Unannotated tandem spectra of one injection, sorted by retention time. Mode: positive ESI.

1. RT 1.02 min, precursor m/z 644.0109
101.9903 (0.09)
236.8336 (0.06)
516.7968 (0.04)
541.6670 (0.05)
602.0324 (0.36)
603.0204 (0.08)
622.0118 (0.06)
635.3054 (0.04)
644.0180 (1.00)

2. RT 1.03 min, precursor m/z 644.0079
273.9224 (0.06)
291.8201 (0.06)
298.9873 (0.06)
372.7921 (0.06)
386.0925 (0.05)
393.9802 (0.05)
436.9805 (0.08)
453.9914 (0.07)
456.0307 (0.08)
471.0880 (0.06)
480.0345 (0.05)
517.9568 (0.06)
518.0404 (0.05)
520.0035 (0.05)
521.9792 (0.05)
538.0157 (0.04)
556.2473 (0.06)
582.0353 (0.06)
582.1000 (0.06)
585.9739 (0.07)
600.9639 (0.09)
602.0286 (0.42)
603.0286 (0.05)
617.9722 (0.05)
619.9172 (0.07)
619.9691 (0.06)
639.9633 (0.06)
644.0138 (1.00)

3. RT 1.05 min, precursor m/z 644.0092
143.9196 (0.12)
290.9381 (0.14)
353.9434 (0.11)
437.9507 (0.11)
441.7458 (0.13)
456.9673 (0.14)
461.6518 (0.09)
478.0259 (0.12)
497.9992 (0.13)
517.9951 (0.17)
519.9538 (0.12)
519.9791 (0.17)
522.9987 (0.15)
538.0031 (0.15)
538.1149 (0.17)
540.0125 (0.13)
561.9503 (0.18)
561.9913 (0.11)
562.0308 (0.22)
575.9894 (0.16)
582.0012 (0.22)
601.4131 (0.22)
602.0439 (1.00)
603.0159 (0.14)
619.9391 (0.14)
639.5982 (0.11)
639.9726 (0.23)
640.9934 (0.30)

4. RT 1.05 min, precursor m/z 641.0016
373.9424 (0.07)
395.9592 (0.08)
398.9636 (0.11)
461.9730 (0.10)
539.9529 (0.08)
541.0291 (0.08)
561.9626 (0.09)
562.0169 (0.09)
566.9629 (0.10)
582.0016 (0.08)
601.9238 (0.07)
602.0151 (1.00)
603.0420 (0.51)
605.0614 (0.08)
610.9632 (0.14)
617.9913 (0.16)
622.0649 (0.06)

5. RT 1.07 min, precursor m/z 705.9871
207.0368 (0.14)
290.8945 (0.19)
290.9249 (0.15)
311.9378 (0.16)
455.9497 (0.19)
494.9147 (0.14)
502.0304 (0.08)
509.9273 (0.20)
522.9828 (0.15)
538.0027 (0.18)
540.0073 (0.14)
555.9271 (0.11)
581.9996 (0.18)
582.0284 (0.17)
602.0267 (1.00)
621.0230 (0.14)
622.0388 (0.16)
622.1043 (0.09)
644.0053 (0.85)
644.9601 (0.11)
645.0187 (0.11)
646.0059 (0.14)
659.9577 (0.08)
665.9603 (0.15)
685.9778 (0.21)
686.0198 (0.21)
686.9855 (0.16)
703.0241 (0.20)

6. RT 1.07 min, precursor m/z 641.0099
131.9505 (0.11)
142.1375 (0.11)
308.0176 (0.10)
387.0641 (0.10)
435.9448 (0.06)
453.9630 (0.11)
471.8393 (0.09)
478.0056 (0.09)
501.9198 (0.08)
519.9971 (0.05)
520.0289 (0.06)
527.6893 (0.10)
539.9966 (0.13)
540.9821 (0.06)
542.0380 (0.07)
562.0034 (0.07)
562.0620 (0.08)
581.9901 (0.08)
582.0391 (0.06)
583.0383 (0.14)
601.9633 (0.10)
602.0299 (1.00)
602.0746 (0.43)
603.0010 (0.16)
603.0353 (0.11)
603.0765 (0.07)
604.0933 (0.05)
620.0098 (0.05)

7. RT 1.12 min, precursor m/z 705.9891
143.0378 (0.09)
202.8736 (0.14)
309.9516 (0.11)
370.9576 (0.16)
375.0313 (0.09)
460.8309 (0.10)
479.9112 (0.06)
497.9630 (0.13)
517.9907 (0.07)
533.9008 (0.07)
537.0963 (0.07)
541.0005 (0.07)
542.0049 (0.08)
572.8407 (0.08)
582.0351 (0.10)
583.0060 (0.09)
593.8288 (0.09)
602.0248 (0.68)
603.0408 (0.27)
620.0176 (0.08)
622.0311 (0.18)
624.0443 (0.07)
637.9807 (0.11)
644.0151 (0.74)
644.9896 (0.07)
685.9819 (0.12)
686.9917 (0.07)
705.9917 (1.00)

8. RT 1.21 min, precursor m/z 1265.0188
378.7137 (0.05)
395.8790 (0.05)
551.6599 (0.08)
604.9824 (0.07)
605.0790 (0.06)
611.7569 (0.07)
611.9391 (0.05)
623.0076 (0.05)
625.2570 (0.06)
627.7155 (0.05)
644.0081 (1.00)
644.0941 (0.25)
644.7987 (0.03)
645.0053 (0.11)
648.1420 (0.04)
856.4383 (0.07)
886.7875 (0.09)
974.5402 (0.04)
983.3040 (0.07)
1028.1743 (0.05)
1056.8287 (0.05)

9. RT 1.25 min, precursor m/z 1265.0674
363.2170 (0.10)
585.6720 (0.10)
644.0186 (1.00)
644.9794 (0.13)
645.0320 (0.18)
645.1478 (0.12)
711.0178 (0.08)
774.9995 (0.06)
863.4863 (0.05)
933.7125 (0.07)
1048.8503 (0.08)
1060.4230 (0.07)
1076.3484 (0.06)
1110.5277 (0.14)

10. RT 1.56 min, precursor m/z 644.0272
121.0000 (0.14)
248.9357 (0.12)
310.9938 (0.10)
312.0188 (0.10)
312.9419 (0.09)
393.9507 (0.08)
393.9835 (0.09)
413.9523 (0.11)
434.7912 (0.08)
435.9587 (0.08)
456.0056 (0.08)
491.9680 (0.10)
495.9647 (0.14)
498.0296 (0.10)
518.0081 (0.14)
522.0080 (0.07)
540.0090 (0.15)
580.7786 (0.10)
582.0804 (0.09)
583.0262 (0.08)
600.0532 (0.08)
602.0549 (0.81)
603.0610 (0.13)
620.0089 (0.08)
637.6091 (0.09)
637.9902 (0.07)
640.0074 (0.13)
644.0299 (1.00)

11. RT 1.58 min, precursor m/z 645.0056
205.0063 (0.93)
349.9196 (0.26)
513.8123 (0.81)
538.0225 (0.73)
542.0473 (0.47)
555.7794 (0.47)
569.1510 (0.44)
579.0165 (0.78)
580.9092 (0.52)
582.0460 (0.44)
601.9484 (0.74)
602.0616 (0.54)
603.0709 (1.00)
604.0548 (0.83)
605.1815 (0.30)
641.4592 (0.88)

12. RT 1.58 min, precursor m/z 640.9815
157.1011 (0.16)
204.9962 (0.11)
248.9876 (0.13)
327.9715 (0.12)
329.9558 (0.16)
331.8906 (0.18)
340.0082 (0.16)
366.0447 (0.15)
456.0114 (0.08)
462.8123 (0.17)
518.0444 (0.14)
538.0717 (0.21)
540.0375 (0.10)
582.0153 (0.09)
583.0623 (0.13)
601.5637 (0.12)
601.9590 (0.29)
602.0483 (1.00)
603.0385 (0.16)
611.9617 (0.10)
631.0669 (0.09)
640.9904 (0.52)

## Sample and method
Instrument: maXis
Study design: Fungus gardens of the ant Trachymyrmex septentrionalis were collected from colonies at several sites and extracted with dichloromethane-methanol. The study is a survey of fungus garden chemistry by LC-MS/MS, with solvent blanks and standard mixes as controls.
Run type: blank
Method: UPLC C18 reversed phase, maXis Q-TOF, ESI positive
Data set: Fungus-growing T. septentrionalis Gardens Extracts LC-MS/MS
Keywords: Trachymyrmex septentrionalis
